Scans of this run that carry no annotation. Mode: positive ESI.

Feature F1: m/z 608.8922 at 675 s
200.953 100 / 226.951 20 / 336.931 14 / 270.982 12 / 158.963 10 / 320.865 9 / 174.952 8 / 311.157 8 / 268.946 7 / 333.943 7 / 269.946 7 / 447.912 7 / 129.988 7 / 135.000 6 / 211.101 6 / 265.956 6 / 378.914 6 / 578.902 6 / 109.104 6 / 378.341 6 / 197.979 6 / 408.188 6 / 371.075 6 / 439.339 6 / 497.436 6 / 290.976 5 / 202.952 5 / 391.924 5

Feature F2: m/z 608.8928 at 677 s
200.953 100 / 226.949 91 / 336.926 89 / 404.916 46 / 270.976 35 / 406.961 21 / 469.948 16 / 540.868 15 / 268.951 15 / 265.956 15 / 472.916 15 / 201.959 14 / 407.333 14 / 158.959 13 / 197.969 13 / 362.933 13 / 412.907 13 / 431.917 13 / 337.931 12 / 605.538 12 / 202.959 12 / 338.008 12 / 381.297 12 / 394.304 12 / 352.888 11 / 378.942 11 / 419.358 11 / 481.411 11

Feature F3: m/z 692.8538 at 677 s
226.950 100 / 336.927 47 / 200.953 39 / 158.969 24 / 353.920 22 / 404.914 22 / 354.887 21 / 478.146 18 / 294.939 18 / 430.914 18 / 201.211 18 / 382.230 17 / 285.110 16 / 268.941 15 / 549.124 14 / 243.943 14 / 311.313 14 / 173.027 13 / 362.928 13 / 390.221 13 / 474.875 13 / 647.450 13 / 147.991 13 / 242.926 13 / 412.207 13 / 410.879 12 / 141.049 12 / 270.961 12

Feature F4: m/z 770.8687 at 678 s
430.911 100 / 362.922 78 / 226.952 48 / 498.902 43 / 566.882 40 / 294.937 21 / 158.964 18 / 431.900 16 / 634.859 12 / 515.440 11 / 636.884 10 / 161.017 10 / 90.974 9 / 768.820 9 / 294.843 9 / 569.284 9 / 241.045 9 / 768.541 9 / 634.525 8 / 227.949 8 / 364.932 8 / 449.362 8 / 768.633 8 / 432.921 8 / 662.955 8 / 693.847 8 / 135.000 7 / 767.436 7

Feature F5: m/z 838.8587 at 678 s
226.951 100 / 362.924 57 / 430.912 54 / 294.941 31 / 498.907 29 / 566.903 15 / 634.877 11 / 288.044 7 / 306.148 7 / 568.892 7 / 364.975 7 / 702.869 7 / 431.919 7 / 227.948 7 / 420.899 7 / 558.862 7 / 601.201 7 / 683.813 7 / 336.929 7 / 423.037 7 / 773.601 7 / 770.859 7 / 432.929 6 / 200.951 6 / 265.962 6 / 585.490 6 / 633.343 6 / 160.969 6

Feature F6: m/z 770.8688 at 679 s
226.953 100 / 362.930 81 / 430.916 49 / 294.943 41 / 158.966 18 / 566.900 11 / 431.925 8 / 498.907 8 / 226.999 7 / 378.927 7 / 501.039 7 / 347.176 6 / 567.914 6 / 445.334 6 / 499.917 6 / 129.985 6 / 200.959 6 / 519.888 6 / 297.082 5 / 320.862 5 / 587.289 5 / 669.612 5 / 768.158 5 / 637.318 5 / 227.956 5 / 472.908 5 / 634.397 5 / 279.083 5

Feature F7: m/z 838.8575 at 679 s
226.953 100 / 430.918 97 / 362.928 75 / 294.939 27 / 566.893 24 / 158.965 23 / 499.904 15 / 634.887 13 / 498.900 13 / 500.964 11 / 401.937 10 / 495.845 10 / 495.947 10 / 567.909 10 / 636.901 9 / 773.881 9 / 428.446 9 / 702.954 9 / 673.266 8 / 216.936 8 / 719.871 8 / 363.926 8 / 651.763 8 / 402.184 8 / 427.841 8 / 436.130 8 / 500.901 8 / 630.553 8

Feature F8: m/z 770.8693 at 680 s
226.953 100 / 362.931 61 / 430.916 42 / 294.940 28 / 500.921 8 / 431.917 7 / 447.905 7 / 265.970 6 / 362.816 6 / 768.683 6 / 135.007 5 / 227.955 5 / 158.964 5 / 295.948 5 / 595.587 5 / 564.180 5 / 277.965 5 / 352.907 5 / 703.444 5 / 706.840 5 / 557.873 4 / 534.880 4 / 228.953 4 / 364.931 4 / 138.065 4 / 558.875 4 / 413.272 4 / 435.990 4

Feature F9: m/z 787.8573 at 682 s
226.954 100 / 158.962 46 / 294.945 28 / 379.912 23 / 227.953 20 / 200.960 17 / 265.958 15 / 430.904 14 / 216.924 14 / 310.937 14 / 443.949 14 / 666.863 13 / 429.283 13 / 376.173 13 / 514.883 13 / 447.903 12 / 601.115 12 / 692.802 12 / 336.931 12 / 635.880 12 / 407.289 11 / 631.348 11 / 388.850 11 / 446.915 11 / 462.878 11 / 539.449 11 / 322.983 11 / 582.884 11

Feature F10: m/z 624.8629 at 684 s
226.950 100 / 216.922 54 / 158.965 47 / 570.866 28 / 148.984 21 / 217.939 20 / 324.156 18 / 243.951 17 / 434.878 17 / 200.955 17 / 610.852 17 / 227.951 17 / 284.900 17 / 621.409 17 / 107.968 16 / 129.991 16 / 156.002 16 / 353.039 15 / 494.209 15 / 301.111 15 / 622.427 15 / 132.988 14 / 175.073 14 / 242.963 14 / 354.893 14 / 336.917 14 / 432.396 14 / 268.933 13

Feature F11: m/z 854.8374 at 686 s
226.950 100 / 362.926 55 / 582.878 42 / 200.955 40 / 430.918 38 / 447.916 37 / 265.967 35 / 158.962 34 / 446.895 33 / 379.921 33 / 448.925 27 / 514.898 24 / 294.938 22 / 311.935 21 / 406.957 20 / 418.932 20 / 431.001 20 / 380.953 19 / 378.940 19 / 540.889 19 / 583.881 19 / 676.861 19 / 498.897 18 / 242.916 17 / 514.968 17 / 570.375 17 / 404.914 17 / 405.990 17

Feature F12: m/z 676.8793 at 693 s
404.924 100 / 226.952 73 / 336.933 68 / 200.956 33 / 362.924 28 / 243.947 25 / 540.902 24 / 218.922 22 / 472.905 21 / 158.962 21 / 337.967 20 / 401.947 20 / 608.883 19 / 307.239 19 / 422.891 19 / 596.076 19 / 405.941 18 / 305.139 17 / 430.915 17 / 615.596 17 / 294.938 16 / 175.952 16 / 242.924 16 / 543.000 16 / 337.927 16 / 498.912 16 / 266.966 15 / 270.987 15

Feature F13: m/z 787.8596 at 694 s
226.953 100 / 430.920 29 / 243.944 27 / 158.963 27 / 294.942 25 / 378.909 23 / 310.921 21 / 404.911 20 / 180.057 18 / 379.914 17 / 210.111 16 / 242.909 16 / 734.803 15 / 491.335 15 / 298.012 14 / 547.224 14 / 648.576 14 / 361.944 13 / 107.971 13 / 174.962 13 / 326.901 13 / 252.882 13 / 380.924 12 / 378.985 12 / 785.674 12 / 472.912 12 / 649.464 12 / 770.850 11

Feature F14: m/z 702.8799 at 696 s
226.953 100 / 362.928 26 / 294.938 17 / 227.959 9 / 158.968 8 / 430.915 8 / 700.580 4

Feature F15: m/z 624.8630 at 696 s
226.952 100 / 216.925 53 / 158.971 31 / 336.927 28 / 200.950 26 / 218.919 21 / 294.938 20 / 386.271 16 / 244.981 14 / 300.918 14 / 483.386 14 / 140.958 13 / 622.626 13 / 577.380 13 / 135.004 12 / 621.399 12 / 382.210 12 / 566.472 12 / 428.231 12 / 485.910 11 / 337.126 11 / 90.973 11 / 352.793 11 / 366.196 11 / 237.078 10 / 362.932 10 / 524.885 10 / 230.928 10

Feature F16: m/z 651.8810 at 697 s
226.954 100 / 242.926 36 / 158.965 31 / 243.943 23 / 265.966 20 / 200.952 18 / 135.005 17 / 388.849 17 / 648.732 17 / 294.951 17 / 346.171 17 / 244.978 17 / 396.932 16 / 216.928 16 / 649.528 15 / 107.968 15 / 263.130 14 / 565.288 14 / 394.893 14 / 509.444 14 / 303.142 13 / 90.979 12 / 244.922 12 / 297.287 12 / 139.076 12 / 404.920 12 / 174.942 12 / 311.010 12

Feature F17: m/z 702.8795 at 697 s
226.953 100 / 362.931 27 / 158.965 12 / 294.939 11 / 430.914 6 / 363.929 5 / 227.957 5

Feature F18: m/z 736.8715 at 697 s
226.954 100 / 362.930 60 / 430.914 31 / 242.921 18 / 200.956 17 / 294.944 17 / 515.902 16 / 227.960 16 / 159.965 15 / 381.288 15 / 446.978 15 / 489.920 15 / 529.923 15 / 420.882 14 / 404.899 13 / 498.891 13 / 634.870 13 / 158.973 13 / 336.918 12 / 530.860 12 / 362.963 12 / 265.966 12 / 270.978 12 / 702.868 12 / 734.560 12 / 405.957 12 / 440.012 12 / 500.915 11

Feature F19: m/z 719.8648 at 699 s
226.950 100 / 242.928 21 / 158.961 21 / 379.915 20 / 243.943 20 / 362.932 17 / 311.931 16 / 378.916 16 / 673.517 15 / 502.879 14 / 447.026 13 / 462.870 13 / 242.965 12 / 265.961 12 / 532.850 12 / 556.887 11 / 634.866 11 / 311.013 11 / 216.932 10 / 336.928 10 / 587.461 10 / 397.261 10 / 532.887 10 / 603.902 10 / 447.904 10 / 223.998 10 / 327.917 10 / 472.905 10

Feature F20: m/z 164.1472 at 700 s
135.104 100 / 134.096 58 / 149.118 31 / 148.113 29 / 164.143 19 / 136.107 16 / 120.083 12 / 106.064 11 / 122.096 8 / 147.092 7 / 133.093 7 / 121.087 6 / 150.125 6 / 118.066 6 / 94.064 5 / 157.882 5 / 137.109 5 / 148.904 5 / 146.103 5 / 131.071 5 / 133.074 5 / 107.070 5 / 132.078 5 / 104.050 4 / 119.069 4

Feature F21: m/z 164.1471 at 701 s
135.104 100 / 134.096 83 / 149.118 31 / 136.107 24 / 148.110 21 / 120.080 7 / 106.071 7 / 146.092 6 / 121.089 6 / 104.051 6 / 93.069 6 / 132.078 6 / 147.098 6 / 162.132 5 / 115.111 5 / 133.091 5 / 121.071 4 / 122.096 4 / 134.964 4

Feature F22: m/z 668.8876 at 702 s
226.950 100 / 362.932 51 / 158.966 49 / 430.914 46 / 431.913 36 / 465.232 31 / 294.938 25 / 323.253 22 / 120.993 21 / 228.955 21 / 150.125 20 / 555.277 20 / 305.161 19 / 134.999 19 / 200.946 19 / 209.119 19 / 498.906 18 / 267.971 17 / 311.304 17 / 200.992 17 / 326.902 17 / 237.111 16 / 242.926 16 / 394.866 16 / 253.102 15 / 226.983 15 / 336.935 15 / 257.938 15

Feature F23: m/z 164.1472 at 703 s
135.103 100 / 134.097 97 / 148.112 26 / 149.120 24 / 120.081 17 / 137.109 12 / 121.088 11 / 136.106 9 / 103.054 8 / 108.077 8 / 122.098 7 / 132.077 7 / 94.080 7 / 146.972 7 / 123.090 7 / 106.064 6 / 150.126 6 / 102.048 6 / 148.079 5 / 162.131 5

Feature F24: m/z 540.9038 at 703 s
200.953 100 / 270.987 30 / 226.956 23 / 539.367 19 / 269.072 17 / 333.149 17 / 175.951 17 / 285.269 16 / 416.889 16 / 123.043 15 / 197.977 15 / 216.932 15 / 265.980 15 / 420.881 15 / 129.986 14 / 198.956 14 / 132.990 13 / 538.399 13 / 224.131 12 / 61.060 12 / 140.959 12 / 507.297 12 / 135.002 12 / 349.283 12 / 503.311 11 / 473.235 11 / 279.158 11 / 314.899 11

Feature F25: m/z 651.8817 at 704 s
226.952 100 / 243.941 53 / 336.928 32 / 216.929 25 / 265.968 24 / 149.049 23 / 349.826 21 / 503.275 20 / 158.968 20 / 512.460 20 / 181.083 18 / 379.040 17 / 362.925 16 / 401.925 16 / 363.139 16 / 242.930 15 / 244.980 15 / 433.198 15 / 649.436 15 / 106.957 15 / 183.057 15 / 561.366 14 / 613.534 14 / 649.556 14 / 404.920 14 / 462.875 14 / 649.504 14 / 310.921 14

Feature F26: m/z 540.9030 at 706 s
200.952 100 / 226.950 23 / 129.985 16 / 538.440 15 / 266.991 13 / 132.985 12 / 291.183 12 / 357.135 12 / 243.938 11 / 472.340 11 / 538.343 11 / 472.396 10 / 135.004 10 / 538.587 10 / 539.285 10 / 463.275 10 / 90.977 10 / 187.009 9 / 506.823 9 / 203.000 9 / 225.009 9 / 504.321 8 / 407.275 8 / 539.327 8 / 270.980 8 / 336.935 8 / 277.104 7 / 265.961 7

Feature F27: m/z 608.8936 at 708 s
200.953 100 / 226.952 28 / 265.958 17 / 270.978 15 / 336.927 11 / 317.905 10 / 129.982 9 / 232.057 9 / 276.928 9 / 315.232 9 / 140.139 9 / 266.978 9 / 455.316 9 / 268.938 9 / 219.266 8 / 227.031 8 / 607.321 8 / 221.962 8 / 287.118 8 / 462.881 8 / 201.954 8 / 379.922 8 / 287.297 7 / 356.071 7 / 158.962 7 / 431.089 7 / 448.808 7 / 606.453 7

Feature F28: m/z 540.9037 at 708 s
200.952 100 / 158.964 17 / 177.091 15 / 265.966 15 / 135.004 15 / 266.958 14 / 226.953 14 / 236.128 13 / 539.342 12 / 293.186 11 / 337.026 11 / 336.928 11 / 129.991 10 / 205.084 10 / 538.398 10 / 123.041 10 / 314.878 9 / 367.228 9 / 381.183 9 / 242.942 9 / 283.183 9 / 202.980 8 / 505.811 8 / 263.129 8 / 425.024 7 / 538.643 7 / 537.479 7 / 409.133 7

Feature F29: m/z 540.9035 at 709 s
200.953 100 / 135.002 25 / 158.967 21 / 226.955 20 / 129.991 20 / 176.065 16 / 337.231 16 / 472.262 16 / 136.002 15 / 539.341 15 / 237.111 15 / 174.016 15 / 402.973 15 / 310.929 14 / 180.072 13 / 156.944 13 / 106.945 13 / 336.939 12 / 389.289 12 / 227.947 11 / 418.859 11 / 195.102 11 / 407.275 11 / 205.078 11 / 266.962 11 / 265.961 10 / 243.945 10 / 270.983 10

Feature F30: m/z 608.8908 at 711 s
200.953 100 / 336.923 33 / 158.963 23 / 226.951 17 / 606.410 14 / 310.928 13 / 270.976 13 / 129.989 12 / 311.929 12 / 513.318 12 / 227.950 12 / 265.977 12 / 268.944 11 / 371.155 11 / 294.937 11 / 201.966 10 / 135.050 10 / 134.999 10 / 362.928 9 / 606.441 9 / 244.981 9 / 132.985 8 / 458.213 8 / 605.395 8 / 266.978 8 / 354.885 8 / 202.952 7 / 402.937 7

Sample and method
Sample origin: Acropora yongei
Instrument: maXis
Study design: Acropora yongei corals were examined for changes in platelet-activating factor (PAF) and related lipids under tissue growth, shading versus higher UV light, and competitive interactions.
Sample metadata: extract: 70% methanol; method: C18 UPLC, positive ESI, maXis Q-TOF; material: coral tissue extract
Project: Coral response to environmental and endogenous stimuli
MassIVE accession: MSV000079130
